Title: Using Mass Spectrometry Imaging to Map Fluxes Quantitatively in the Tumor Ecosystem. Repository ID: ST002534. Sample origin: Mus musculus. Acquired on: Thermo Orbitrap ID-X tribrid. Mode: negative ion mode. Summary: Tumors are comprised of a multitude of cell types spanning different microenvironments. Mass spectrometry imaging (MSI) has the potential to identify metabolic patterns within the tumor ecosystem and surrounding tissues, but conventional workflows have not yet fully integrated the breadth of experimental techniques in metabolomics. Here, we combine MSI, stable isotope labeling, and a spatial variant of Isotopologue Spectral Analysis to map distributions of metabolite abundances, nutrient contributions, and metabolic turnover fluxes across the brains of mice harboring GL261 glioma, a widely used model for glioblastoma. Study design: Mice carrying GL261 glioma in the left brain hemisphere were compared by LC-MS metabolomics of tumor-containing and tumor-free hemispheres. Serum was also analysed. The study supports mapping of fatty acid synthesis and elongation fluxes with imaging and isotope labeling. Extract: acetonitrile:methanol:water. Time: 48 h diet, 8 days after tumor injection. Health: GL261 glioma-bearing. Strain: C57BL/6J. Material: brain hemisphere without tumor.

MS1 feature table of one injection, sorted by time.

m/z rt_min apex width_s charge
772.426 1.89 4.6e3 7 -
171.139 1.89 4.2e3 22 -
102.056 1.89 4.0e3 7 -
74.991 1.89 4.0e3 11 -
378.242 1.89 3.6e3 5 -
155.002 1.89 3.5e3 15 -
135.030 1.89 3.2e3 7 -
722.350 1.89 2.6e3 11 -
472.265 1.89 2.4e3 7 -
132.929 1.89 2.3e3 5 -
147.030 1.89 2.2e3 15 -
114.056 1.89 1.5e3 32 -
736.693 1.89 1.5e3 13 -
186.045 1.92 1.6e4 7 -
88.040 1.92 6.7e3 51 -
89.018 1.92 2.8e3 22 -
89.003 1.92 2.7e3 20 -
281.099 1.96 1.6e4 9 -
90.027 1.96 1.4e4 11 -
181.051 1.96 2.5e3 13 -
339.200 1.99 3.7e3 28 -
218.099 1.99 3.6e3 7 -
146.966 1.99 3.5e3 9 -
339.927 1.99 2.9e3 9 -
313.931 1.99 2.0e3 9 -
273.077 1.99 1.8e3 8 -
708.683 1.99 1.8e3 13 -
146.082 1.99 1.6e3 11 -
400.054 1.99 1.3e3 9 -
325.185 2.02 7.1e3 45 1
297.153 2.02 3.2e3 28 -
192.998 2.02 1.8e3 9 -
316.121 2.02 1.6e3 9 -
201.058 2.05 4.3e3 22 -
468.240 2.05 2.9e3 17 -
88.973 2.05 1.7e3 19 -
89.028 2.08 8.0e3 9 -
722.355 2.08 5.3e3 11 -
88.041 2.08 5.2e3 7 -
336.899 2.08 4.7e3 11 -
187.049 2.08 4.4e3 9 -
89.035 2.08 2.5e3 13 -
88.773 2.08 2.4e3 19 -
88.999 2.08 2.1e3 9 -
89.054 2.08 2.1e3 13 -
89.036 2.08 2.0e3 11 -
88.993 2.08 2.0e3 15 -
89.010 2.08 1.6e3 11 -
89.013 2.08 1.6e3 32 -
105.044 2.08 1.5e3 30 -
717.694 2.08 1.4e3 24 -
89.051 2.08 1.4e3 21 -
221.012 2.11 2.1e4 7 -
181.051 2.11 1.8e4 7 -
115.021 2.11 5.2e3 9 -
288.987 2.11 4.4e3 15 -
192.998 2.11 3.5e3 7 -
272.972 2.11 2.7e3 9 -
298.990 2.11 2.1e3 15 -
173.009 2.11 1.7e3 19 -
89.022 2.14 1.9e4 11 -
154.947 2.14 1.2e4 13 -
89.005 2.14 9.4e3 11 -
173.496 2.14 8.3e3 17 -
89.029 2.14 7.0e3 13 -
89.029 2.14 6.2e3 11 -
269.980 2.14 5.5e3 13 -
348.954 2.14 3.7e3 9 -
271.976 2.14 2.2e3 13 -
167.035 2.14 1.5e3 9 -
270.976 2.17 2.2e4 15 -
194.906 2.17 2.2e4 20 -
172.958 2.17 1.1e4 13 -
794.555 2.17 2.9e3 23 -
160.061 2.17 2.9e3 11 -
163.040 2.17 2.2e3 7 -
248.080 2.17 2.2e3 19 -
134.047 2.20 1.7e4 13 -
89.028 2.20 9.9e3 8 -
99.926 2.20 6.5e3 17 -
104.043 2.20 6.5e3 28 -
135.045 2.20 4.7e3 11 -
482.758 2.20 3.6e3 25 -
339.201 2.20 2.1e3 21 -
178.018 2.20 1.6e3 11 -
95.980 2.23 2.3e4 6 -
93.001 2.23 1.4e4 9 -
708.350 2.23 3.8e3 17 -
117.929 2.23 3.4e3 13 -
268.946 2.23 2.2e3 10 -
123.902 2.23 2.0e3 8 -
152.002 2.27 1.1e4 10 -
258.921 2.27 6.2e3 32 -
119.035 2.27 6.0e3 8 -
78.959 2.27 5.1e3 15 -
79.957 2.27 4.5e3 11 -
88.004 2.27 1.6e3 17 -
175.025 2.30 1.2e4 11 1
157.123 2.30 8.6e3 21 -
78.967 2.30 7.0e3 8 -
75.009 2.30 4.7e3 10 -
111.009 2.30 4.7e3 11 -
132.929 2.30 3.5e3 28 -
834.521 2.30 2.5e3 23 1
100.986 2.30 2.4e3 10 -
130.051 2.30 2.1e3 15 -
169.098 2.30 1.9e3 15 -
313.931 2.30 1.7e3 15 -
795.560 2.30 1.7e3 26 -
791.546 2.30 1.6e3 28 -
235.954 2.33 9.4e3 19 -
272.883 2.33 8.6e3 26 -
130.931 2.33 6.9e3 30 -
147.030 2.33 5.9e3 12 -
169.018 2.33 5.3e3 10 -
117.929 2.33 4.9e3 13 -
722.689 2.33 4.4e3 47 1
834.531 2.33 4.3e3 54 -
93.019 2.33 4.0e3 24 -
71.014 2.33 3.9e3 26 -
98.025 2.33 3.4e3 19 -
396.866 2.33 3.2e3 26 -
115.076 2.33 3.0e3 72 -
96.970 2.33 2.8e3 53 -
131.035 2.33 2.7e3 15 -
242.176 2.33 2.2e3 23 -
473.846 2.33 1.4e3 19 -
93.973 2.33 1.4e3 17 -
201.040 2.33 1.4e3 32 -
227.165 2.33 1.3e3 19 -
101.024 2.36 1.5e4 15 -
336.899 2.36 1.3e4 21 1
187.025 2.36 1.1e4 13 -
99.009 2.36 7.3e3 13 -
276.932 2.36 7.2e3 15 -
78.959 2.36 6.8e3 28 -
92.022 2.36 5.9e3 13 -
153.998 2.36 5.3e3 10 -
101.061 2.36 4.7e3 23 -
171.030 2.36 4.1e3 13 -
79.030 2.36 4.0e3 22 -
414.876 2.36 3.8e3 19 1
335.902 2.36 3.2e3 21 -
474.842 2.36 3.1e3 21 -
722.681 2.36 3.1e3 13 1
159.066 2.36 2.7e3 15 -
360.990 2.36 2.1e3 10 -
257.925 2.36 2.1e3 34 -
201.113 2.36 2.0e3 10 -
171.102 2.36 2.0e3 37 -
275.936 2.36 2.0e3 11 -
273.883 2.36 1.8e3 23 -
93.001 2.39 2.6e4 47 -
128.035 2.39 1.9e4 12 -
79.957 2.39 1.4e4 8 -
83.025 2.39 1.3e4 22 -
157.123 2.39 1.1e4 19 -
99.926 2.39 8.4e3 33 -
173.082 2.39 3.6e3 19 -
474.844 2.39 3.6e3 21 1
173.957 2.39 2.8e3 17 -
100.986 2.39 2.7e3 11 -
95.025 2.39 1.8e3 17 -
90.010 2.39 1.3e3 28 -
75.962 2.43 1.8e4 64 -
325.967 2.43 8.1e3 9 -
78.967 2.43 7.5e3 9 -
198.954 2.43 7.1e3 25 -
75.009 2.43 6.6e3 8 -
140.986 2.43 4.8e3 24 -
95.979 2.43 3.9e3 6 -
87.004 2.43 2.6e3 15 -
93.035 2.43 2.5e3 17 -
74.025 2.43 2.3e3 10 -
162.982 2.43 2.0e3 13 -
173.984 2.43 1.9e3 9 -
93.009 2.43 1.9e3 23 -
96.960 2.43 1.7e3 30 -
310.902 2.43 1.7e3 19 -
154.087 2.43 1.7e3 25 -
709.012 2.43 1.5e3 41 -
750.539 2.43 1.3e3 13 -
106.981 2.46 1.1e4 15 -
80.965 2.46 4.0e3 21 -
121.041 2.46 3.7e3 19 -
170.997 2.46 3.2e3 11 -
115.040 2.46 2.9e3 15 -
403.945 2.46 2.8e3 15 -
134.894 2.46 1.5e3 28 -
86.025 2.46 1.4e3 214 -
119.035 2.49 1.3e4 17 -
91.030 2.49 3.3e3 13 -
155.947 2.49 2.5e3 51 -
95.025 2.49 2.0e3 47 -
205.160 2.49 1.5e3 41 -
143.108 2.52 3.1e3 26 -
74.991 2.52 2.2e3 9 -
93.973 2.52 1.9e3 28 -
255.089 2.52 1.4e3 30 -
359.124 2.55 2.2e3 18 -
